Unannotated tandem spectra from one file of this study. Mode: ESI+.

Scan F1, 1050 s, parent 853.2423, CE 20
(178.2250 24), (205.0867 7), (235.0640 10), (239.0221 18), (240.1285 7), (253.0731 42), (263.0700 17), (278.0546 7)
(279.0532 100), (280.0610 31), (343.0321 7), (345.7671 7), (347.0090 7), (353.0535 16), (375.0749 10), (393.0852 8)
(419.0668 7), (437.0740 36), (455.0847 63), (483.1697 23), (501.1795 56), (523.9138 7)

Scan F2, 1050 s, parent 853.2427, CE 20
(67.9684 6), (195.9353 7), (235.0634 14), (237.1680 6), (239.0215 18), (245.1150 16), (253.0734 42), (256.2471 6)
(263.0691 14), (263.1450 6), (279.0528 100), (280.0602 34), (353.0532 13), (375.0737 8), (403.0157 6), (419.0641 12)
(437.0750 36), (454.9160 6), (455.0849 60), (483.1664 15), (501.1786 50), (521.7219 6)

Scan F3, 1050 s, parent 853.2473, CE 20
(121.0522 6), (123.9386 7), (144.9165 6), (178.2285 19), (218.1896 6), (239.0220 24), (245.1147 8), (253.0738 57)
(267.2999 6), (279.0531 100), (280.0612 26), (353.0546 17), (355.4366 6), (375.0749 13), (437.0746 27), (455.0857 53)
(483.1699 16), (501.1794 47), (524.4537 8), (706.4766 6), (764.2384 7), (780.3397 6)

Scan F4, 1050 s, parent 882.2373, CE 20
(85.9394 3), (164.0865 3), (178.2138 3), (219.9747 4), (237.2968 3), (245.1157 5), (307.0484 3), (315.3567 3)
(325.0585 8), (326.0577 7), (363.2947 4), (367.0274 3), (416.9519 4), (450.8301 3), (483.0800 15), (484.0785 100)
(489.5242 3), (492.1887 3), (513.4459 3), (755.1663 3), (815.8131 3), (841.3196 3)

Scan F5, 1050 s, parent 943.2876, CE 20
(65.0520 2), (109.8843 2), (176.2298 2), (178.2246 7), (230.9992 2), (237.7740 2), (248.0110 3), (284.8038 2)
(349.0956 3), (460.0237 2), (464.0881 2), (465.1069 100), (483.1162 5), (517.1378 4), (518.5349 2), (530.4337 2)
(743.1833 3), (762.6427 2), (778.2717 2), (910.7242 2)

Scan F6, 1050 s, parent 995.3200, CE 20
(92.0780 4), (298.1678 4), (341.1063 14), (359.0787 8), (359.1164 32), (369.1010 5), (387.1119 23), (401.1277 24)
(413.1285 19), (415.1073 7), (429.1214 18), (437.1271 7), (445.1184 5), (455.1371 4), (457.1174 48), (499.1284 9)
(517.1381 100), (535.1479 48), (558.1672 4), (568.5381 4), (597.4118 4), (952.6862 4)

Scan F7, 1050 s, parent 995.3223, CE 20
(311.1697 4), (341.1070 12), (359.0794 5), (359.1170 30), (387.1124 22), (401.1278 28), (413.1265 18), (415.1069 11)
(429.1219 22), (437.1280 7), (441.1208 5), (457.1171 53), (465.7819 4), (481.1178 8), (499.1293 7), (517.1385 100)
(535.1076 6), (535.1494 56), (601.7388 5), (830.6589 4), (883.9301 4), (950.4915 4)

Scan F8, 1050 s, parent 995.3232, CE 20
(91.0916 6), (187.2028 7), (275.1365 7), (305.6841 8), (341.1065 14), (359.0783 17), (359.1172 37), (387.1121 26)
(401.1276 26), (413.1278 24), (415.1070 8), (429.1220 18), (437.1279 11), (457.1172 41), (487.1657 7), (517.1383 100)
(535.1495 45), (643.1957 7), (651.3887 7), (728.0673 7), (755.3409 9), (821.0107 7)

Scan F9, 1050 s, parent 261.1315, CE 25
(84.9598 100), (116.0535 28), (122.0270 25), (162.1003 25), (166.0943 25), (177.1278 26), (197.9728 26), (198.0540 24)
(216.0339 43), (216.0659 30), (220.9753 25), (221.9696 26), (223.0168 24), (226.1159 35), (234.1341 24), (238.0388 29)
(238.8762 27), (238.9464 33), (238.9996 63), (239.0231 38), (239.0594 68), (244.0960 27)

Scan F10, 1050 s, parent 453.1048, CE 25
(107.0854 4), (192.9780 5), (194.9569 6), (217.7736 3), (236.9679 7), (254.9795 4), (259.1320 3), (277.0520 5)
(277.1056 6), (277.1408 27), (277.1774 11), (287.0047 10), (300.1311 3), (319.0620 5), (347.0780 7), (393.0865 3)
(400.2204 4), (407.1022 14), (425.0753 3), (425.1094 100), (435.0958 7), (453.1046 86)

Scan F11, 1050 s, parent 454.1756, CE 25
(89.0933 3), (137.0966 3), (155.9854 3), (161.9669 3), (165.0915 5), (183.1018 12), (195.1461 3), (200.0305 3)
(201.0967 2), (201.1126 13), (215.0740 6), (216.0626 3), (227.2878 3), (261.1162 100), (278.1426 40), (344.3455 3)
(367.3107 3), (439.9383 3)

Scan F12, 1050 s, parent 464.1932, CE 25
(178.2252 2), (213.0916 100), (288.1241 4)

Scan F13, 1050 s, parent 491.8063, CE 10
(54.0725 2), (151.0380 5), (185.1649 8), (188.9136 4), (213.1600 15), (215.8795 4), (312.0011 4), (312.0243 3)
(324.2241 4), (343.3917 2), (431.1223 12), (439.1150 4), (440.2877 7), (445.1501 34), (446.1525 6), (449.1548 4)
(491.8061 100)

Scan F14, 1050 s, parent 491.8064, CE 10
(105.0748 2), (185.1644 7), (211.0258 2), (213.1601 14), (228.1342 2), (294.2572 2), (299.0913 3), (317.2511 2)
(327.2023 5), (385.7282 2), (386.2313 2), (401.6685 2), (431.1216 5), (440.2870 7), (442.2708 2), (445.1494 11)
(446.1519 3), (448.0187 2), (483.2962 2), (486.3033 5), (488.0718 2), (491.8055 100)

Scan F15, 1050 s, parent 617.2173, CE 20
(61.0906 3), (159.1169 3), (178.2281 4), (205.1226 15), (219.0590 3), (224.0958 3), (226.0732 2), (228.0651 4)
(233.1012 34), (241.2369 2), (242.1063 41), (294.7101 3), (312.1122 25), (321.0959 5), (321.1174 100), (370.8720 2)
(400.1281 36), (437.1140 5), (483.2070 5), (569.7482 3)

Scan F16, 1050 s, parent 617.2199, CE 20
(78.9136 6), (92.0159 6), (116.1013 5), (126.0475 6), (180.0771 6), (200.1014 6), (205.1228 20), (233.1015 33)
(242.1069 45), (298.0716 6), (312.1131 19), (320.1980 6), (321.1176 100), (324.2462 6), (400.1282 42), (419.7518 5)
(426.8102 6), (431.9193 6), (447.2445 6), (477.4937 6), (539.6520 6), (587.2125 6)

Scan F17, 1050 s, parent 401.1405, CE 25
(114.0661 4), (151.0751 3), (154.9650 3), (159.1171 5), (194.0968 7), (207.1381 4), (225.0797 5), (225.1101 95)
(225.1603 4), (237.1027 8), (243.0903 10), (256.0760 100), (265.0811 39), (267.0903 5), (274.0869 62), (283.0903 4)
(285.0791 4), (285.1015 5), (311.0696 3), (341.0701 3), (383.1378 5), (401.1451 5)

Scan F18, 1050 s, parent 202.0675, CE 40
(56.9423 2), (56.9648 4), (61.0396 4), (72.9373 10), (84.9599 12), (86.0966 2), (89.9636 3), (90.9478 13)
(102.9702 4), (114.9593 2), (116.9747 27), (117.9795 2), (132.9696 100), (133.9588 2), (150.9801 20), (155.9856 2)
(158.9880 3), (159.9880 4), (160.0547 6), (178.0653 3), (178.2259 5), (197.0120 3)

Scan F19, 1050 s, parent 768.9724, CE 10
(62.9636 7), (70.9803 10), (74.9270 9), (91.9690 9), (119.0519 13), (129.1025 16), (145.0854 11), (157.0971 15)
(311.7079 11), (525.9050 12), (630.1404 11), (726.9631 12), (743.2159 13), (751.4090 13), (751.6035 13), (768.9716 100)

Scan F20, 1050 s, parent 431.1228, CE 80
(56.9649 100), (84.9599 26), (98.9755 13), (102.9704 6), (110.9754 9), (116.9860 13), (117.0700 5), (126.9703 6)
(128.9860 18), (131.0015 7), (134.9965 6), (139.0294 4), (141.0224 31), (144.9809 26), (146.9966 13), (149.0122 4)
(152.9859 5), (159.0330 45), (162.9915 24), (177.0434 7), (209.0849 6), (227.0954 8)

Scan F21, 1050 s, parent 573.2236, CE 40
(68.0207 5), (73.8835 3), (135.1175 5), (163.9853 6), (197.0190 3), (227.0594 23), (228.8091 3), (229.0107 5)
(245.0702 100), (262.2008 5), (263.0808 33), (287.0804 13), (292.0925 5), (293.1448 5), (309.2128 3), (336.8752 5)
(397.1913 7)

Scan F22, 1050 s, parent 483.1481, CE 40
(119.0105 18), (152.9856 3), (170.9960 5), (189.0063 11), (209.0845 3), (217.0321 4), (227.0954 7), (245.1057 3)
(247.1451 3), (261.0423 3), (261.0792 3), (263.0577 58), (279.0533 3), (279.0904 10), (281.1053 3), (289.1050 6)
(297.1013 6), (307.0482 19), (307.1154 100), (307.1492 3), (325.0588 10), (483.1480 5)

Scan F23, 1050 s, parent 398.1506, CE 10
(266.1073 8), (398.1504 100)

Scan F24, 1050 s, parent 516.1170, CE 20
(99.1193 7), (123.9764 6), (196.0299 8), (236.0613 56), (238.0516 9), (240.0199 8), (254.0719 40), (279.0533 10)
(280.0509 100), (281.0471 7), (293.9907 13), (296.0460 6), (322.0627 9), (340.0861 29), (354.0527 11), (358.0475 6)
(376.0732 10), (394.0861 7), (396.0620 8), (431.9981 6), (438.0746 21), (456.0837 52)

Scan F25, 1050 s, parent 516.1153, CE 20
(117.0852 27), (196.0297 8), (236.0605 66), (238.0511 7), (240.0198 8), (254.0714 52), (279.0526 9), (280.0504 100)
(293.9894 13), (296.0462 8), (322.0612 42), (323.0685 10), (340.0364 6), (340.0850 33), (352.0724 9), (354.0516 10)
(358.0467 7), (376.0728 13), (382.0457 6), (396.0609 16), (438.0718 21), (456.0834 60)

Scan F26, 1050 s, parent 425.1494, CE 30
(159.1171 3), (193.0543 15), (203.1071 3), (207.1017 3), (211.0646 100), (225.0803 2), (227.0595 6), (229.0752 19)
(231.1021 4), (237.0439 36), (245.0701 30), (249.1119 7), (249.1465 13), (255.0545 87), (263.0804 11), (273.0651 9)
(425.1484 8)

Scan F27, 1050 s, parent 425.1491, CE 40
(56.9649 3), (159.1171 2), (193.0540 20), (203.1073 3), (211.0645 100), (227.0595 10), (229.0751 24), (234.0804 3)
(237.0439 6), (245.0700 18), (249.1120 3), (249.1469 4), (255.0546 13), (263.0804 5)

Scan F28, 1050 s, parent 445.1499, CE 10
(385.1171 8), (386.0772 2), (403.1277 22), (404.0883 28), (421.1375 1), (422.0983 1), (445.1494 100)

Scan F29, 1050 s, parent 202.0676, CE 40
(56.9422 3), (56.9648 3), (61.0396 4), (72.9373 9), (84.9599 7), (89.9638 5), (90.9479 12), (105.0700 3)
(108.9584 2), (114.9587 2), (115.9429 2), (116.9747 25), (132.9696 100), (134.9852 3), (150.9801 16), (159.9876 4)
(160.0548 2)

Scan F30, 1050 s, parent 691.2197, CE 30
(194.0968 9), (237.1024 5), (261.0803 5), (279.0911 29), (293.0608 5), (297.1010 9), (303.0909 51), (311.0709 14)
(319.0866 4), (321.1015 19), (329.0810 5), (333.1013 6), (337.0965 4), (367.0609 17), (377.0914 100), (385.0712 4)
(389.0917 6), (437.1120 5), (439.1331 3), (457.1437 5), (497.1747 5), (515.1862 8)

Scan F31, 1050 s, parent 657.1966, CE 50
(56.9639 20), (152.9852 6), (170.9958 3), (194.0958 74), (195.0991 7), (227.0584 9), (245.0691 8), (250.0533 40)
(251.0567 3), (268.0639 62), (269.0675 6), (275.0485 10), (286.0745 10), (293.0592 76), (294.0625 7), (311.0697 100)
(312.0731 10), (321.0541 5), (329.0803 19), (334.0861 3), (335.0694 3), (381.0749 3)

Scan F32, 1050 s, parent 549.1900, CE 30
(178.0322 100), (328.1001 2), (373.1581 8)

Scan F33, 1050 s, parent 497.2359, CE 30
(141.0693 12), (164.9197 1), (184.0723 1), (245.0690 3), (245.1824 1), (265.1223 6), (283.1323 6), (309.1002 2)
(337.1391 1), (455.5345 1), (497.2358 100)

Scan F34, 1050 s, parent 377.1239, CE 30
(85.0287 9), (98.9754 3), (116.9862 3), (136.0487 13), (157.0175 10), (171.0808 100), (173.0965 11), (175.0280 5)
(178.2251 4), (201.0913 6), (219.1019 4), (233.0858 4), (235.0651 6), (235.1014 3), (245.0491 3), (263.0605 4)
(275.0960 26), (279.0909 3), (293.1069 5), (303.0909 26), (321.1025 8), (370.0858 3)

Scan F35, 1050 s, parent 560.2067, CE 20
(253.0797 9), (384.1743 100), (560.2064 42)

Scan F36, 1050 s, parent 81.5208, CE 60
(53.0387 3), (54.0339 2), (56.9649 23), (63.9424 100), (64.9424 4), (67.0418 6)

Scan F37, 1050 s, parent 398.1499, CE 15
(266.1073 41), (398.1497 100)

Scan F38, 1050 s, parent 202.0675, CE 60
(55.9344 5), (56.9423 16), (56.9649 14), (61.0398 14), (72.9373 66), (79.0542 3), (84.9598 15), (89.9638 15)
(90.9479 80), (91.0542 7), (95.0491 3), (98.0601 4), (108.9584 12), (113.9635 7), (115.9429 5), (116.9747 4)
(117.9660 3), (128.0620 3), (132.9696 100), (133.9536 10), (150.9801 26), (160.0549 6)

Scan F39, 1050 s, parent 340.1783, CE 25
(111.0417 1), (126.0910 1), (129.0288 1), (142.0366 1), (340.1781 100)

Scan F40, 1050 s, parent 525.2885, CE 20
(349.1989 1), (525.2886 100)

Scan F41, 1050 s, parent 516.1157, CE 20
(117.0851 13), (236.0606 69), (238.0509 7), (240.0199 8), (254.0712 48), (279.0527 8), (280.0503 100), (281.0476 7)
(293.9896 13), (296.0451 8), (311.9995 3), (322.0605 13), (340.0360 6), (340.0841 23), (352.0724 3), (354.0516 11)
(358.0457 5), (376.0721 12), (394.0837 4), (396.0614 3), (438.0727 21), (456.0831 54)

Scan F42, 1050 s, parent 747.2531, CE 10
(383.0787 3), (401.0896 100), (571.2192 12), (577.1221 8), (747.2530 7)

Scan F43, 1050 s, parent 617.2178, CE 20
(159.1168 3), (205.1223 22), (219.0596 5), (224.0958 2), (228.0649 2), (233.1010 26), (242.1063 34), (307.0756 3)
(312.1119 29), (321.1172 100), (330.1225 6), (400.1280 32), (409.1333 8), (437.1121 9), (483.2059 3)

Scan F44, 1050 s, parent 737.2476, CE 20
(135.1170 9), (194.9769 11), (251.0761 3), (256.9771 6), (307.0654 5), (317.0865 8), (329.0864 9), (345.0813 19)
(363.0918 8), (367.1750 3), (368.9941 3), (373.0763 25), (378.9776 5), (385.1858 14), (391.0875 100), (391.1334 94)
(396.9883 9), (403.1959 8), (409.0980 19), (414.9992 4), (451.1086 2), (543.2080 2)

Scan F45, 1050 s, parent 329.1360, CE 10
(103.0388 1), (133.0856 1), (225.0884 1), (247.1013 2), (269.1146 1), (278.1199 2), (306.1332 2), (329.1359 100)

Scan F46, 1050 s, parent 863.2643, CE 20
(245.1149 3), (267.0968 4), (377.0912 6), (437.1124 5), (443.1295 2), (465.1071 100), (483.1174 7), (511.2046 5)

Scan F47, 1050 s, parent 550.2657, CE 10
(178.2277 1), (550.2652 100)

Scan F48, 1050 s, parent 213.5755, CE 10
(135.1169 2), (172.9761 4), (184.0570 6), (190.9866 5), (193.0622 31), (202.0675 100), (211.0729 13)

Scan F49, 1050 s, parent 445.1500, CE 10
(178.2269 1), (251.1274 1), (252.1317 2), (269.0793 1), (385.1176 8), (386.0770 2), (403.1278 21), (404.0882 24)
(421.1380 1), (445.1496 100)

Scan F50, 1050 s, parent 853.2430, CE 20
(235.0632 12), (239.0215 15), (245.1150 7), (249.0171 2), (253.0735 41), (263.0693 11), (267.0973 2), (277.0521 5)
(279.0528 100), (280.0605 25), (353.0532 12), (375.0742 9), (393.0843 2), (419.0642 7), (437.0745 33), (455.0850 52)
(465.1575 2), (483.1678 21), (501.1788 46)

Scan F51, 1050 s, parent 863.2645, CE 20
(245.1150 8), (267.0970 7), (333.1013 3), (376.0551 2), (377.0568 5), (377.0910 24), (419.1020 2), (437.1119 15)
(443.1289 6), (465.1072 100), (483.1162 9), (511.2043 7)

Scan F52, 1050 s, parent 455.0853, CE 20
(217.0525 4), (221.0111 12), (233.0700 11), (235.0631 19), (236.0609 2), (239.0216 100), (249.0172 15), (251.0806 3)
(253.0737 43), (262.0372 4), (262.0506 7), (263.0697 9), (278.1755 19), (279.0529 62), (279.1574 17), (279.1788 26)
(280.0610 57), (321.0638 6), (333.0639 5), (335.0432 3), (351.0741 3), (437.0753 3)

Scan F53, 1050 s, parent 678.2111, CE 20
(236.0605 26), (239.0216 5), (252.0402 5), (253.0734 6), (254.0710 23), (279.0528 14), (280.0500 48), (321.0633 21)
(322.0607 100), (323.0705 31), (340.0716 4), (352.0718 13), (354.0514 6), (376.0721 7), (382.0825 18), (395.0630 11)
(396.0623 65), (438.0731 20), (456.0836 24), (466.1551 9), (484.1672 15), (502.1778 14)

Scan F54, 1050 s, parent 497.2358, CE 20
(141.0691 6), (497.2359 100)

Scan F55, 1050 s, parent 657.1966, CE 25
(194.0958 9), (293.0591 25), (311.0697 100), (312.0733 9), (329.0804 24), (339.0645 10), (353.0804 37), (365.0804 30)
(367.0960 13), (381.0754 31), (389.0804 8), (393.0753 8), (405.0754 8), (407.0907 7), (409.0703 21), (425.1015 11)
(469.0913 92), (470.0948 14), (481.1642 45), (482.1671 7), (487.1020 55), (488.1054 8)

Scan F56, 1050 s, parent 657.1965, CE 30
(194.0958 11), (237.1014 3), (293.0592 26), (311.0697 100), (312.0731 9), (321.0538 3), (329.0804 24), (335.0699 4)
(339.0649 8), (353.0803 24), (365.0803 17), (367.0963 6), (381.0754 27), (382.0770 3), (389.0806 3), (393.0754 6)
(405.0754 3), (409.0701 8), (425.1016 3), (469.0914 15), (481.1642 13), (487.1020 7)

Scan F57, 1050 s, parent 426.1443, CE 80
(56.9649 100), (84.9599 27), (91.0542 3), (97.9676 3), (98.9755 14), (102.9705 7), (110.9755 10), (116.9860 12)
(126.9703 8), (128.9861 20), (131.0014 5), (134.9963 5), (141.0224 39), (144.9810 25), (146.9966 13), (149.0123 4)
(152.9859 5), (159.0330 45), (162.9915 23), (177.0435 3), (209.0850 6), (227.0956 7)

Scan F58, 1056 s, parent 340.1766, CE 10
(50.9868 4), (60.0789 4), (123.1090 5), (178.2257 16), (234.1168 3), (251.1794 3), (255.0527 5), (281.0698 5)
(298.8800 6), (298.9148 4), (298.9316 8), (299.0420 5), (299.0605 7), (299.0807 16), (300.0385 5), (316.8906 10)
(316.9256 4), (317.0891 20), (317.8890 7), (322.1656 35), (338.3360 4), (340.1759 100)

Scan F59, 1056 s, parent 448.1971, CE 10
(272.1647 10), (448.1969 100)

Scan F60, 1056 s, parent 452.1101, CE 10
(84.0794 2), (178.2279 1), (275.1245 1), (276.1584 3), (277.1057 1), (277.1403 1), (277.1825 1), (317.1956 1)
(371.9828 2), (392.8145 1), (410.9801 1), (411.9759 1), (428.7985 1), (429.9454 1), (435.2946 1), (452.1098 100)

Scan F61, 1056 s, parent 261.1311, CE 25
(237.9086 1), (261.1311 100)

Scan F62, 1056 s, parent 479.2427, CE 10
(72.8989 1), (87.0717 2), (120.1358 1), (197.1776 1), (212.0278 2), (252.0912 3), (264.2929 1), (267.1389 2)
(285.1502 5), (303.0864 3), (303.1689 5), (320.2383 2), (348.1676 2), (354.3361 2), (432.0226 2), (438.0219 1)
(473.5111 3), (474.5294 2), (479.2426 100)

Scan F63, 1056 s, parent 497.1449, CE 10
(59.9071 4), (128.0749 3), (244.0186 3), (321.0654 5), (323.2854 4), (339.0741 6), (347.0812 4), (357.1007 18)
(375.1113 6), (401.0901 4), (419.1012 20), (427.7209 3), (430.1512 3), (437.0768 6), (437.1117 100), (438.0749 5)
(442.4103 4), (453.0030 4), (456.0861 17), (456.9948 4), (459.4022 3)

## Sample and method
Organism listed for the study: Homo sapiens
Study: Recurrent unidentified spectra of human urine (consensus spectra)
